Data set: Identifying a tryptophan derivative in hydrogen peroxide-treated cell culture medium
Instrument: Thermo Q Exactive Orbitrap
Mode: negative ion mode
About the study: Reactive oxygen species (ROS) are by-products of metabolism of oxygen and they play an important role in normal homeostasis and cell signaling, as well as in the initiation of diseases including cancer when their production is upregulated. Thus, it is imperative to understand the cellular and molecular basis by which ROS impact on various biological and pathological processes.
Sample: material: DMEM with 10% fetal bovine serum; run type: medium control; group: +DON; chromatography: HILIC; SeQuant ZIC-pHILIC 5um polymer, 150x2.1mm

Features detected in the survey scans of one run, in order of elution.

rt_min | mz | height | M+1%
7.29 | 164.0820 | 3.7e4 | -
7.29 | 122.0713 | 3.4e4 | -
7.29 | 133.0399 | 3.2e4 | -
7.29 | 290.1813 | 3.1e4 | -
7.31 | 311.0701 | 7.9e4 | -
7.31 | 268.9462 | 5.9e4 | -
7.31 | 170.0791 | 4.4e4 | -
7.31 | 152.0013 | 4.3e4 | -
7.31 | 175.0726 | 3.9e4 | -
7.34 | 207.0770 | 5.1e4 | -
7.34 | 190.0503 | 3.8e4 | -
7.34 | 384.9952 | 3.7e4 | -
7.34 | 177.0963 | 2.7e4 | -
7.34 | 161.0445 | 2.4e4 | -
7.34 | 622.9953 | 2.1e4 | -
7.36 | 133.0225 | 7.2e4 | -
7.36 | 302.0006 | 4.1e4 | -
7.38 | 131.0834 | 7.3e4 | -
7.38 | 94.9966 | 6.8e4 | -
7.38 | 93.0178 | 4.9e4 | -
7.38 | 286.1289 | 3.5e4 | -
7.38 | 188.0772 | 3.2e4 | -
7.38 | 309.0144 | 2.3e4 | -
7.38 | 308.0171 | 2.2e4 | -
7.38 | 139.1077 | 2.1e4 | -
7.40 | 131.0444 | 1.9e5 | -
7.40 | 130.0596 | 1.0e5 | -
7.40 | 135.0553 | 8.3e4 | -
7.40 | 195.0259 | 6.2e4 | -
7.40 | 289.0935 | 5.8e4 | -
7.40 | 217.0341 | 3.3e4 | -
7.40 | 150.0163 | 2.5e4 | -
7.42 | 155.0331 | 2.3e5 | -
7.42 | 137.0745 | 5.8e4 | -
7.42 | 185.0826 | 3.2e4 | -
7.42 | 183.0670 | 3.2e4 | -
7.44 | 131.0353 | 2.4e5 | -
7.44 | 147.0667 | 1.2e5 | -
7.44 | 160.0620 | 3.6e4 | -
7.44 | 135.0666 | 3.5e4 | -
7.44 | 148.0619 | 2.9e4 | -
7.44 | 215.0645 | 2.5e4 | -
7.46 | 218.0292 | 1.6e5 | -
7.46 | 184.0623 | 3.7e4 | -
7.48 | 130.0589 | 6.4e4 | -
7.50 | 133.0783 | 7.1e4 | -
7.50 | 310.0968 | 4.0e4 | -
7.50 | 240.0113 | 2.5e4 | -
7.53 | 103.0139 | 2.8e4 | -
7.55 | 316.1104 | 1.1e5 | -
7.55 | 101.9798 | 6.7e4 | -
7.55 | 93.0178 | 4.6e4 | -
7.55 | 185.0827 | 2.9e4 | -
7.55 | 303.0074 | 2.3e4 | -
7.57 | 91.0389 | 7.6e4 | -
7.57 | 196.0471 | 6.0e4 | -
7.57 | 94.9966 | 5.7e4 | -
7.57 | 133.0792 | 5.6e4 | -
7.57 | 133.0237 | 4.3e4 | -
7.57 | 357.9381 | 3.2e4 | -
7.59 | 330.0695 | 5.4e4 | -
7.59 | 222.8738 | 4.3e4 | -
7.59 | 281.0128 | 3.5e4 | -
7.59 | 106.0205 | 3.4e4 | -
7.59 | 146.9332 | 3.3e4 | -
7.59 | 164.9631 | 2.7e4 | -
7.59 | 180.9407 | 2.3e4 | -
7.59 | 340.9273 | 2.1e4 | -
7.59 | 235.0722 | 2.1e4 | -
7.61 | 249.8930 | 2.1e5 | -
7.61 | 251.8899 | 1.1e5 | 12
7.61 | 224.8707 | 4.0e4 | -
7.61 | 152.9183 | 2.8e4 | -
7.64 | 135.0302 | 6.2e4 | -
7.64 | 243.8991 | 2.6e4 | -
7.68 | 225.9262 | 2.3e5 | -
7.68 | 231.9432 | 2.1e5 | -
7.68 | 273.0763 | 1.2e5 | 8
7.68 | 339.9274 | 1.1e5 | -
7.68 | 316.9211 | 1.1e5 | -
7.68 | 150.9200 | 6.7e4 | -
7.68 | 401.8992 | 4.5e4 | -
7.68 | 119.0339 | 4.5e4 | -
7.68 | 417.9053 | 4.4e4 | 28
7.68 | 148.9692 | 4.4e4 | -
7.68 | 379.1065 | 3.8e4 | -
7.68 | 358.0542 | 2.8e4 | -
7.68 | 338.9310 | 2.6e4 | -
7.68 | 147.9620 | 2.4e4 | -
7.70 | 123.9877 | 8.7e4 | -
7.70 | 124.9830 | 8.1e4 | -
7.70 | 94.9631 | 5.8e4 | -
7.70 | 162.9390 | 4.5e4 | -
7.74 | 146.9323 | 3.8e4 | -
7.74 | 146.9981 | 2.7e4 | -
7.76 | 296.0736 | 6.0e4 | -
7.76 | 130.9912 | 2.1e4 | -
7.79 | 136.1001 | 1.7e5 | -
7.79 | 131.0834 | 7.7e4 | -
7.79 | 192.0885 | 4.1e4 | -
7.79 | 222.0629 | 3.2e4 | -
7.79 | 136.1064 | 2.5e4 | -
7.81 | 157.0511 | 1.7e5 | 9
7.81 | 159.0668 | 1.5e5 | -
7.81 | 175.0619 | 1.1e5 | -
7.81 | 90.0087 | 8.4e4 | -
7.81 | 202.0728 | 8.3e4 | -
7.81 | 172.0621 | 8.3e4 | -
7.81 | 204.0885 | 6.1e4 | -
7.81 | 161.0461 | 6.1e4 | -
7.81 | 187.0619 | 5.8e4 | -
7.81 | 184.0622 | 5.3e4 | -
7.81 | 106.0602 | 4.4e4 | -
7.81 | 117.0195 | 4.4e4 | -
7.81 | 174.0778 | 4.2e4 | -
7.81 | 173.0462 | 4.1e4 | -
7.81 | 201.0776 | 3.6e4 | -
7.81 | 199.0731 | 3.3e4 | -
7.81 | 156.0558 | 3.2e4 | -
7.81 | 188.0934 | 2.9e4 | -
7.81 | 279.0848 | 2.8e4 | -
7.81 | 196.0623 | 2.7e4 | -
7.81 | 186.9577 | 2.6e4 | -
7.81 | 185.0826 | 2.3e4 | -
7.81 | 143.0353 | 2.2e4 | -
7.81 | 241.0841 | 2.2e4 | -
7.83 | 137.1329 | 4.6e4 | -
7.85 | 130.1135 | 7.1e4 | -
7.85 | 91.0389 | 6.0e4 | -
7.85 | 237.9501 | 5.5e4 | -
7.85 | 341.1204 | 4.3e4 | -
7.85 | 137.0751 | 3.6e4 | -
7.85 | 188.0772 | 3.2e4 | -
7.85 | 347.1342 | 2.4e4 | -
7.85 | 207.9446 | 2.3e4 | -
7.85 | 257.9354 | 2.2e4 | -
7.88 | 236.9529 | 7.3e4 | -
7.88 | 284.1385 | 6.7e4 | -
7.88 | 94.9965 | 6.6e4 | -
7.88 | 85.9985 | 3.5e4 | -
7.88 | 116.0706 | 3.1e4 | -
7.88 | 178.0711 | 2.5e4 | -
7.88 | 215.0647 | 2.1e4 | -
7.88 | 234.0243 | 2.1e4 | -
7.90 | 118.9172 | 4.9e4 | -
7.90 | 161.0462 | 2.5e4 | -
7.92 | 278.1246 | 1.3e5 | -
7.92 | 239.0349 | 7.3e4 | -
7.92 | 233.0211 | 2.9e4 | -
7.97 | 116.9275 | 1.1e5 | -
7.97 | 194.9052 | 9.6e4 | -
7.97 | 159.0668 | 6.3e4 | -
7.97 | 171.0670 | 6.3e4 | -
7.97 | 140.9853 | 4.3e4 | -
8.00 | 91.0389 | 7.1e4 | -
8.00 | 203.0668 | 4.3e4 | -
8.00 | 86.0422 | 3.7e4 | -
8.00 | 217.1077 | 2.5e4 | -
8.03 | 153.0533 | 2.1e5 | -
8.03 | 156.0525 | 2.0e5 | -
8.03 | 114.9352 | 1.4e5 | -
8.03 | 137.0347 | 1.3e5 | 7
8.03 | 194.0495 | 1.1e5 | -
8.03 | 331.1046 | 8.5e4 | -
8.03 | 323.0127 | 7.6e4 | -
8.03 | 153.0596 | 6.9e4 | -
8.03 | 150.0387 | 5.8e4 | -
8.03 | 325.0907 | 5.5e4 | 17
8.03 | 93.0178 | 4.9e4 | -
8.03 | 188.0356 | 4.0e4 | -
8.03 | 238.0397 | 3.9e4 | -
8.03 | 155.0560 | 3.4e4 | -
8.03 | 139.0061 | 3.3e4 | -
8.03 | 176.0015 | 3.2e4 | -
8.03 | 299.0786 | 3.1e4 | -
8.03 | 337.0446 | 2.9e4 | -
8.03 | 144.0292 | 2.8e4 | -
8.03 | 134.8638 | 2.7e4 | -
8.03 | 105.0498 | 2.4e4 | -
8.03 | 91.0051 | 2.1e4 | -
8.05 | 322.0091 | 1.7e5 | -
8.05 | 320.0113 | 6.2e4 | -
8.05 | 116.0343 | 4.9e4 | -
8.05 | 239.0593 | 3.5e4 | -
8.05 | 212.0476 | 2.8e4 | -
8.05 | 228.0254 | 2.8e4 | -
8.05 | 93.0448 | 2.5e4 | -
8.05 | 380.1298 | 2.1e4 | -
8.08 | 132.8668 | 4.6e4 | -
8.08 | 154.0908 | 3.8e4 | -
8.08 | 250.0453 | 2.3e4 | -
8.10 | 406.0007 | 4.5e4 | -
8.12 | 102.0186 | 1.1e5 | -
8.12 | 225.0642 | 1.0e5 | 11
8.12 | 103.9979 | 5.8e4 | -
8.12 | 264.1468 | 3.0e4 | -
8.12 | 265.0571 | 2.7e4 | -
8.14 | 124.9904 | 1.4e5 | -
8.14 | 199.0371 | 4.0e4 | -
8.14 | 259.1300 | 2.7e4 | -
